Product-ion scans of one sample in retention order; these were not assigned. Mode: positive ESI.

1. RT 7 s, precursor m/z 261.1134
133.092[578] / 154.057[605] / 168.961[578] / 168.987[736] / 174.073[999] / 184.984[552] / 209.062[920] / 209.927[657] / 224.041[552] / 241.896[526] / 243.034[420]

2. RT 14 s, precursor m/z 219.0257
110.973[59] / 116.067[41] / 129.000[33] / 130.998[45] / 143.991[38] / 147.011[69] / 149.006[38] / 159.005[62] / 167.999[45] / 177.003[151] / 181.015[35] / 182.078[39] / 191.036[113] / 195.012[79] / 200.042[389] / 209.051[81] / 217.100[41] / 219.028[999]

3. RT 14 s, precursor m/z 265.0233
128.068[87] / 144.980[97] / 158.993[61] / 174.989[72] / 177.005[91] / 177.051[97] / 189.004[170] / 191.035[76] / 192.053[189] / 203.044[64] / 221.102[62] / 228.075[65] / 230.102[179] / 248.111[999] / 249.108[79] / 257.052[62] / 263.069[95] / 265.021[72]

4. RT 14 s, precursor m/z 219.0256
115.081[88] / 126.050[58] / 127.048[93] / 130.051[93] / 134.998[69] / 143.080[53] / 155.025[83] / 174.076[51] / 176.982[62] / 177.007[125] / 180.042[53] / 181.063[56] / 187.070[63] / 195.016[60] / 200.044[69] / 202.002[62] / 209.045[81] / 219.022[999]

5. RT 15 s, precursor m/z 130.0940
84.038[260] / 84.076[52] / 85.025[23] / 85.043[19] / 98.971[19] / 102.052[24] / 107.008[28] / 109.035[24] / 110.010[28] / 111.017[14] / 112.083[595] / 112.975[13] / 113.091[15] / 121.945[13] / 128.021[22] / 128.037[12] / 130.094[999]

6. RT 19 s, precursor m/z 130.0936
84.039[190] / 101.015[18] / 102.013[15] / 110.009[20] / 112.084[740] / 113.085[44] / 130.094[999]

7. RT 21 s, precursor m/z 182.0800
87.040[40] / 119.044[41] / 121.099[23] / 123.040[188] / 136.073[999] / 141.955[49] / 147.039[76] / 159.967[76] / 162.033[22] / 165.053[552] / 166.058[50] / 166.087[24] / 182.078[639]

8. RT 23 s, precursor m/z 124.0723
81.052[33] / 83.044[41] / 95.045[101] / 107.015[45] / 124.072[999]

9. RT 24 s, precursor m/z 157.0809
96.047[61] / 102.944[41] / 106.989[143] / 110.970[39] / 119.029[69] / 125.001[61] / 128.944[37] / 131.971[59] / 133.972[54] / 139.083[39] / 157.081[999]

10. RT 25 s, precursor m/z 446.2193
86.092[249] / 88.040[83] / 132.101[999] / 133.105[156] / 134.042[118] / 149.059[112] / 152.067[83] / 176.021[105] / 233.079[105] / 248.030[99] / 255.085[73] / 268.102[73] / 281.034[77] / 343.316[73] / 354.980[80] / 389.181[80] / 395.046[83] / 443.354[80]

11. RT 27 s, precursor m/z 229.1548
113.963[39] / 118.083[33] / 138.054[33] / 149.055[145] / 151.060[45] / 157.990[34] / 169.994[84] / 170.077[52] / 171.067[43] / 179.971[31] / 184.058[82] / 185.070[49] / 185.940[33] / 197.998[34] / 204.942[31] / 205.030[49] / 211.131[51] / 229.155[999]

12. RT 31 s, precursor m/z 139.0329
84.041[71] / 100.939[46] / 112.997[80] / 121.034[105] / 127.019[71] / 127.034[128] / 139.034[999]

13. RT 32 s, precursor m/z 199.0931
126.954[77] / 141.007[53] / 158.984[53] / 160.076[63] / 173.017[46] / 174.965[56] / 174.982[70] / 182.031[70] / 183.045[85] / 197.104[48] / 199.093[999]

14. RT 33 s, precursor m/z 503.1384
158.993[39] / 161.015[31] / 176.912[31] / 188.029[35] / 189.014[33] / 194.996[43] / 199.087[31] / 242.956[35] / 243.063[47] / 286.036[35] / 311.261[41] / 341.088[124] / 342.080[75] / 357.162[37] / 362.372[42] / 386.064[41] / 405.449[33] / 503.137[999]

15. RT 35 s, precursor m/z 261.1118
81.026[90] / 85.020[90] / 87.032[114] / 105.033[159] / 143.111[83] / 146.057[59] / 156.042[145] / 164.914[69] / 176.004[66] / 200.991[93] / 233.039[66] / 255.039[69] / 259.126[62] / 261.108[999]

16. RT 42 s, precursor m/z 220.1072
94.060[62] / 94.983[66] / 95.056[142] / 113.056[70] / 126.034[57] / 144.063[76] / 147.130[49] / 159.038[47] / 159.963[57] / 167.022[100] / 176.117[999] / 177.006[42] / 177.123[284] / 182.051[62] / 191.032[70] / 193.001[47] / 215.024[53] / 220.105[369]

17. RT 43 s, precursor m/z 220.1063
95.056[124] / 105.026[26] / 139.070[38] / 149.104[24] / 153.954[29] / 176.117[999] / 177.119[57] / 178.121[24] / 189.025[24] / 197.020[38] / 199.038[24] / 201.035[31] / 204.049[29] / 209.062[28] / 213.977[25] / 216.027[31] / 218.149[24] / 220.109[306]

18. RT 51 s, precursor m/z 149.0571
105.030[183] / 125.511[26] / 149.058[999]

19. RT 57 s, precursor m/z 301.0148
157.094[52] / 168.034[42] / 173.057[43] / 185.078[144] / 186.088[194] / 209.039[36] / 216.060[51] / 221.058[999] / 222.062[91] / 223.056[231] / 223.987[49] / 224.030[55] / 255.053[42] / 256.064[46] / 269.077[54] / 273.068[42] / 283.017[39] / 301.014[141]

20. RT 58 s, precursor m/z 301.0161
117.018[27] / 185.081[159] / 186.086[81] / 187.098[47] / 191.967[25] / 218.013[25] / 219.043[47] / 221.057[999] / 221.176[32] / 222.060[142] / 223.057[211] / 235.796[29] / 246.086[33] / 259.054[28] / 267.032[25] / 273.077[26] / 285.274[24] / 301.016[85]

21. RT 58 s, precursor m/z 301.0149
157.083[90] / 185.078[68] / 186.087[122] / 187.070[21] / 187.093[43] / 204.033[24] / 209.025[23] / 221.057[999] / 222.061[146] / 223.055[189] / 299.035[21] / 301.017[132]

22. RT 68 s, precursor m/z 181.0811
90.944[78] / 97.963[81] / 109.027[63] / 112.955[117] / 123.038[214] / 136.900[60] / 141.953[193] / 155.049[66] / 157.973[162] / 159.963[247] / 160.988[69] / 166.055[87] / 177.975[184] / 181.080[999]

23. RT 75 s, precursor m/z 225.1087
88.924[79] / 99.038[117] / 105.027[65] / 159.043[110] / 161.072[103] / 162.098[96] / 181.011[76] / 183.035[89] / 184.953[106] / 188.071[103] / 189.129[89] / 191.088[82] / 200.963[86] / 202.967[82] / 206.079[405] / 207.105[89] / 223.208[69] / 225.110[999]

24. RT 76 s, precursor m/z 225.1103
141.021[78] / 146.978[117] / 159.942[69] / 161.960[51] / 183.986[105] / 185.990[81] / 193.126[87] / 197.989[78] / 203.955[120] / 207.136[72] / 208.111[60] / 212.022[48] / 214.021[96] / 216.911[111] / 218.946[63] / 225.109[999]

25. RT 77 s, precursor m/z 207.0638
84.953[120] / 105.029[95] / 159.950[105] / 161.946[60] / 177.975[76] / 178.983[82] / 180.102[79] / 184.950[67] / 184.971[70] / 191.079[70] / 194.053[63] / 195.020[95] / 197.008[111] / 199.979[51] / 207.063[999]

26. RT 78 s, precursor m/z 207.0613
76.072[93] / 87.039[80] / 109.097[80] / 122.101[58] / 146.994[55] / 147.059[67] / 155.965[51] / 165.004[90] / 175.045[71] / 175.143[87] / 179.046[84] / 188.985[77] / 189.073[148] / 198.018[96] / 207.062[999]

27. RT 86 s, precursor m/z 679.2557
216.977[57] / 280.937[35] / 314.878[40] / 337.098[257] / 338.114[165] / 338.168[44] / 342.916[35] / 364.015[37] / 365.136[999] / 366.145[88] / 366.443[35] / 483.194[75] / 495.979[29] / 525.982[31] / 576.985[62] / 595.178[31] / 608.562[33] / 621.896[33]

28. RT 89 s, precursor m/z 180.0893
85.059[44] / 99.077[27] / 115.003[26] / 125.090[107] / 126.091[26] / 139.957[54] / 143.105[41] / 147.031[34] / 151.063[37] / 153.064[31] / 159.081[40] / 162.079[49] / 168.080[42] / 170.963[35] / 171.084[999] / 172.088[29] / 176.977[27] / 180.091[496]

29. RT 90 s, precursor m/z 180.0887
125.078[24] / 126.107[20] / 137.027[20] / 143.104[69] / 144.057[50] / 146.014[21] / 147.040[29] / 151.016[24] / 151.068[28] / 153.075[29] / 161.056[44] / 171.084[999] / 172.109[23] / 173.085[25] / 180.089[489]

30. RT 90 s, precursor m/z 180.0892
125.094[90] / 143.106[77] / 144.064[28] / 162.081[84] / 170.078[22] / 171.085[999] / 180.090[729]

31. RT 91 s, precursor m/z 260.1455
118.043[30] / 125.093[132] / 126.095[58] / 128.962[35] / 143.104[259] / 151.058[32] / 154.060[34] / 162.077[51] / 171.084[552] / 172.074[31] / 176.989[33] / 180.089[999] / 185.097[37] / 199.063[130] / 217.076[116] / 218.079[55] / 243.026[46] / 244.122[43]

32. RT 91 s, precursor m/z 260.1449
105.031[35] / 125.094[75] / 128.999[40] / 132.098[46] / 135.056[34] / 143.104[172] / 144.065[32] / 144.108[43] / 162.079[101] / 171.085[571] / 172.081[37] / 173.080[49] / 180.088[999] / 182.087[87] / 199.064[46] / 217.078[165] / 235.088[56] / 243.029[115]

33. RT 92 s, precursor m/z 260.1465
107.082[78] / 125.087[61] / 132.103[51] / 141.971[74] / 143.100[190] / 144.109[51] / 162.079[118] / 165.180[45] / 171.054[46] / 171.084[511] / 173.034[51] / 180.088[999] / 181.094[190] / 189.994[53] / 217.073[117] / 231.077[58] / 235.083[56] / 243.035[62]

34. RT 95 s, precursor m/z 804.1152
183.098[999] / 184.103[136] / 511.923[21] / 618.917[23] / 619.911[20] / 644.016[162] / 645.024[22] / 665.078[24]

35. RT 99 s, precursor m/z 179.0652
100.077[136] / 133.079[95] / 146.956[104] / 155.024[51] / 161.056[82] / 164.976[70] / 167.081[82] / 172.950[79] / 179.064[999]

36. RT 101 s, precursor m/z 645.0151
149.057[347] / 181.088[319] / 255.077[430] / 283.028[250] / 337.101[999] / 423.076[347] / 479.994[222] / 489.894[291] / 502.030[430] / 524.139[305] / 570.842[236] / 611.816[236]

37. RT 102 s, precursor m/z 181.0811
90.942[60] / 95.046[54] / 98.948[66] / 106.941[40] / 111.072[41] / 113.959[112] / 117.925[55] / 131.968[69] / 135.117[38] / 140.959[33] / 141.954[154] / 147.079[54] / 157.973[76] / 159.965[271] / 165.084[47] / 170.966[52] / 177.982[40] / 181.081[999]

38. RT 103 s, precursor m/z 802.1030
179.062[82] / 181.083[610] / 182.085[128] / 183.099[999] / 217.037[68] / 357.054[65] / 424.055[82] / 456.362[65] / 470.994[58] / 507.035[70] / 597.986[65] / 644.004[133] / 654.812[53] / 667.904[60] / 690.346[56] / 706.036[58] / 723.991[75] / 735.794[53]

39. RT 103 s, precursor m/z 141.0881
84.956[57] / 97.060[999] / 97.093[54] / 97.964[49] / 98.064[52] / 107.080[54] / 113.959[81] / 117.026[95] / 118.042[98] / 123.077[157] / 125.069[76] / 125.088[52] / 127.044[79] / 130.963[46] / 141.086[584]

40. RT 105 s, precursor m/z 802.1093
181.084[999] / 182.086[325] / 183.092[111] / 302.988[69] / 400.027[40] / 431.230[38] / 473.071[46] / 529.610[71] / 554.938[73] / 561.448[50] / 563.001[61] / 582.017[53] / 608.009[48] / 622.026[122] / 628.995[50] / 644.007[109] / 716.839[42] / 787.732[42]

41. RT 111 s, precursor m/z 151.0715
127.036[68] / 132.042[93] / 133.057[84] / 149.011[81] / 151.071[999]

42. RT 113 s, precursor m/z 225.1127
105.028[51] / 147.047[102] / 161.968[69] / 192.061[99] / 198.000[72] / 198.034[81] / 198.939[75] / 200.971[123] / 225.109[999]

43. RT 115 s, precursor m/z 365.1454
181.999[128] / 187.055[128] / 204.984[244] / 217.072[171] / 229.070[128] / 229.951[201] / 259.115[999] / 263.056[110] / 273.997[110] / 282.068[152] / 295.090[177] / 317.331[134] / 320.064[177] / 334.871[110] / 345.051[110] / 362.673[146]

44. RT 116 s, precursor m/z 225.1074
107.082[128] / 109.097[108] / 110.035[88] / 111.074[115] / 113.052[95] / 130.074[74] / 179.952[78] / 180.074[57] / 182.972[67] / 185.925[64] / 187.063[111] / 188.024[74] / 207.110[105] / 209.151[135] / 215.024[95] / 216.023[95] / 223.098[74] / 225.108[999]

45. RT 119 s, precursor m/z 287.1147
132.061[70] / 177.148[68] / 180.998[83] / 183.065[65] / 189.067[83] / 197.088[63] / 205.983[78] / 218.020[68] / 226.103[80] / 227.156[70] / 233.040[130] / 239.065[73] / 240.089[68] / 245.017[78] / 258.875[83] / 263.020[83] / 265.098[83] / 287.115[999]

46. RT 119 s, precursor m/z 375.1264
132.063[47] / 139.036[59] / 149.058[193] / 150.065[73] / 155.140[52] / 161.012[68] / 164.919[54] / 181.083[52] / 241.069[54] / 279.025[57] / 285.043[47] / 285.076[57] / 313.114[61] / 315.053[52] / 315.106[68] / 354.203[68] / 355.055[73] / 375.127[999]

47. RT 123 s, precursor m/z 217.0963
105.031[73] / 135.077[61] / 144.079[999] / 145.081[206] / 165.994[80] / 170.152[166] / 171.090[54] / 172.131[152] / 180.073[59] / 183.104[66] / 184.017[160] / 185.021[66] / 193.020[314] / 193.069[66] / 196.027[122] / 200.064[73] / 205.006[56] / 217.100[753]

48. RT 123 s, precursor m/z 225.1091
93.066[28] / 110.008[35] / 111.041[40] / 126.049[131] / 127.055[53] / 181.054[49] / 184.015[30] / 185.035[37] / 185.081[29] / 192.999[39] / 201.019[32] / 204.012[57] / 209.078[29] / 216.931[33] / 221.029[63] / 223.002[73] / 223.094[56] / 225.108[999]

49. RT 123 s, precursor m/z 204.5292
105.026[360] / 111.077[480] / 121.016[360] / 123.966[320] / 142.013[699] / 143.014[520] / 143.100[999] / 160.056[659] / 161.039[859] / 169.024[520] / 175.019[620] / 181.046[540] / 182.125[480] / 185.112[640] / 192.001[620] / 193.019[760] / 200.984[320]

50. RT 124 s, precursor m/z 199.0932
99.038[29] / 128.943[22] / 152.041[28] / 153.958[25] / 158.967[36] / 159.959[24] / 161.042[22] / 165.088[24] / 166.006[43] / 176.983[26] / 181.071[28] / 183.098[44] / 184.015[148] / 187.002[25] / 193.021[255] / 194.014[25] / 196.028[25] / 199.091[999]

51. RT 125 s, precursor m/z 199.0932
101.057[43] / 111.074[104] / 123.066[52] / 135.940[45] / 137.096[43] / 145.039[71] / 151.038[59] / 156.972[57] / 166.061[38] / 167.031[40] / 174.972[128] / 181.083[662] / 181.118[76] / 182.090[116] / 184.014[78] / 184.895[43] / 193.022[318] / 199.095[999]

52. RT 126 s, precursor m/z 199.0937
95.041[30] / 99.041[31] / 111.078[46] / 121.063[87] / 139.109[32] / 140.077[49] / 146.953[37] / 149.057[148] / 155.035[39] / 162.827[32] / 163.085[48] / 166.061[68] / 167.068[41] / 181.085[999] / 181.150[38] / 182.088[61] / 193.021[46] / 199.095[501]

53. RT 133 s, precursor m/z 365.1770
137.061[39] / 167.064[50] / 194.092[32] / 206.264[57] / 207.086[44] / 233.076[72] / 243.059[35] / 251.074[31] / 276.118[36] / 279.100[31] / 287.007[41] / 312.151[32] / 321.113[35] / 323.016[35] / 347.169[438] / 348.169[36] / 359.117[36] / 365.177[999]

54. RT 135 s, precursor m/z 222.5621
97.020[666] / 99.039[458] / 128.981[583] / 131.996[458] / 134.936[479] / 151.106[687] / 153.091[749] / 159.054[624] / 172.068[728] / 183.074[520] / 185.081[978] / 193.093[520] / 203.076[624] / 206.144[500] / 207.123[583] / 211.051[999] / 219.025[624] / 220.055[666]

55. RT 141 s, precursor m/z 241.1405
99.025[30] / 101.059[37] / 126.024[37] / 126.051[221] / 152.035[35] / 155.069[31] / 159.971[29] / 161.055[31] / 165.088[41] / 165.125[56] / 183.134[36] / 194.121[43] / 195.096[39] / 207.132[35] / 222.065[50] / 223.140[39] / 226.985[42] / 241.140[999]

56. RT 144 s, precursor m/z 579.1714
99.044[71] / 169.126[66] / 182.016[85] / 243.054[108] / 263.082[79] / 267.156[175] / 283.112[156] / 307.119[64] / 334.092[64] / 335.109[69] / 337.106[536] / 338.108[247] / 365.131[98] / 366.138[114] / 426.098[66] / 448.160[77] / 577.186[120] / 579.164[999]

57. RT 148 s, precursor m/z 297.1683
129.048[45] / 133.094[59] / 139.030[40] / 147.115[40] / 151.103[43] / 172.005[47] / 193.158[48] / 196.053[41] / 199.097[64] / 204.101[47] / 215.059[38] / 233.106[53] / 255.053[62] / 273.100[47] / 279.155[105] / 280.125[48] / 295.137[41] / 297.168[999]

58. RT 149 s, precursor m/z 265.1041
105.033[404] / 107.080[314] / 115.052[370] / 131.048[247] / 135.080[348] / 140.033[359] / 159.001[236] / 173.061[359] / 182.056[281] / 214.102[337] / 215.020[337] / 217.077[269] / 221.122[269] / 225.073[292] / 249.109[561] / 249.143[281] / 259.095[258] / 265.107[999]

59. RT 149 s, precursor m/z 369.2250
133.051[91] / 151.034[91] / 163.071[100] / 197.024[87] / 233.082[91] / 237.284[84] / 259.133[94] / 286.874[94] / 317.046[91] / 320.144[165] / 331.159[87] / 349.014[110] / 349.201[133] / 351.179[100] / 367.138[233] / 367.175[394] / 367.210[860] / 369.225[999]

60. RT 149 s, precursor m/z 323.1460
115.056[69] / 125.060[94] / 145.051[100] / 155.069[91] / 165.052[78] / 181.087[165] / 189.071[84] / 210.095[103] / 215.082[109] / 250.142[78] / 274.048[75] / 276.832[94] / 277.173[112] / 289.098[97] / 305.059[75] / 305.089[87] / 321.132[131] / 323.146[999]

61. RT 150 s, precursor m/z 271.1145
130.052[79] / 156.004[134] / 163.030[67] / 169.936[99] / 173.088[84] / 177.088[67] / 189.075[79] / 193.052[73] / 209.055[119] / 211.089[70] / 215.106[67] / 223.059[79] / 226.164[73] / 234.031[70] / 237.101[73] / 249.153[90] / 269.160[70] / 271.115[999]

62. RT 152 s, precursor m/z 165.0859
75.005[87] / 105.026[77] / 107.050[99] / 123.044[93] / 140.043[74] / 142.055[59] / 142.999[53] / 145.010[53] / 163.023[49] / 165.087[999]

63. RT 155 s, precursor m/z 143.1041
81.062[30] / 83.080[275] / 85.058[46] / 90.942[36] / 95.081[30] / 97.097[575] / 107.079[59] / 125.057[36] / 125.092[999] / 143.103[383]

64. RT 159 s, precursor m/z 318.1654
133.065[52] / 140.961[46] / 149.057[298] / 150.058[217] / 151.038[179] / 151.075[75] / 161.061[53] / 165.048[52] / 177.055[118] / 177.110[102] / 178.067[49] / 273.108[73] / 278.095[49] / 279.054[50] / 301.115[73] / 316.162[284] / 316.212[137] / 318.165[999]

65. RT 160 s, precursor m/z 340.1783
89.053[10] / 130.119[9] / 159.077[10] / 163.073[33] / 187.065[10] / 224.981[9] / 253.097[9] / 267.157[46] / 276.119[8] / 277.177[10] / 314.109[10] / 317.156[13] / 322.178[9] / 325.138[10] / 338.105[64] / 338.172[35] / 338.675[10] / 340.178[999]

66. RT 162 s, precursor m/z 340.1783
147.053[38] / 149.018[60] / 163.072[113] / 165.080[35] / 177.084[44] / 180.089[38] / 181.050[67] / 195.043[36] / 195.096[33] / 219.066[35] / 236.068[37] / 271.012[38] / 315.102[36] / 319.343[35] / 328.104[39] / 338.110[436] / 338.163[39] / 340.179[999]

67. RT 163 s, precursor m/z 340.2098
80.049[247] / 89.055[699] / 102.064[448] / 111.071[112] / 124.077[317] / 133.084[999] / 134.086[78] / 146.091[130] / 147.095[87] / 155.098[121] / 163.074[269] / 167.060[93] / 177.111[326] / 195.121[73] / 221.141[89] / 267.158[67] / 338.107[507] / 338.163[89]

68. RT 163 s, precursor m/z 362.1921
89.054[8] / 105.033[9] / 133.083[8] / 139.073[10] / 163.084[14] / 167.067[14] / 194.091[13] / 196.065[11] / 256.099[9] / 273.130[8] / 310.099[8] / 319.106[10] / 327.172[12] / 351.706[18] / 359.183[16] / 359.688[27] / 360.177[29] / 362.192[999]

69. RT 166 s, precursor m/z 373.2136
89.056[999] / 91.047[97] / 107.067[106] / 133.084[650] / 137.094[569] / 144.074[767] / 166.088[778] / 175.095[139] / 177.109[188] / 188.103[560] / 191.146[260] / 192.148[154] / 193.159[108] / 210.116[166] / 210.153[102] / 211.169[326] / 221.135[209] / 232.130[194]

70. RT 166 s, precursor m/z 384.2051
105.028[8] / 133.080[14] / 144.076[21] / 159.076[8] / 166.088[11] / 188.101[7] / 200.080[7] / 223.132[10] / 232.123[8] / 243.107[14] / 307.145[8] / 325.166[8] / 358.110[7] / 381.194[12] / 381.702[20] / 381.752[7] / 382.193[40] / 384.205[999]

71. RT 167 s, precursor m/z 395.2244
89.055[999] / 122.060[69] / 133.083[686] / 134.088[92] / 144.075[759] / 166.088[882] / 175.094[101] / 177.111[407] / 188.101[619] / 189.112[69] / 210.115[230] / 211.093[330] / 221.135[237] / 232.129[206] / 245.066[83] / 375.194[73] / 384.230[77] / 393.190[316]

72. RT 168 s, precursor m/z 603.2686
227.059[66] / 245.069[97] / 246.073[21] / 263.080[134] / 415.164[999] / 416.166[204] / 417.169[47] / 433.173[49]

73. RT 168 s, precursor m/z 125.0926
97.098[119] / 107.084[153] / 125.091[999]

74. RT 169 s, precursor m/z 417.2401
89.055[999] / 131.070[50] / 133.083[802] / 144.074[727] / 155.096[140] / 166.089[756] / 177.110[441] / 188.102[597] / 199.130[71] / 210.116[386] / 221.137[204] / 232.129[228] / 254.143[80] / 263.080[68] / 283.172[104] / 406.247[52] / 415.159[154] / 417.240[231]

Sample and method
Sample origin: Homo sapiens
Instrument: maXis
Study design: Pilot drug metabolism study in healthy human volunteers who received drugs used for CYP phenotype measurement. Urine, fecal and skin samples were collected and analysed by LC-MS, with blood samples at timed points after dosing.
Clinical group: healthy
Material: skin
Project: DrugMetabolism
Repository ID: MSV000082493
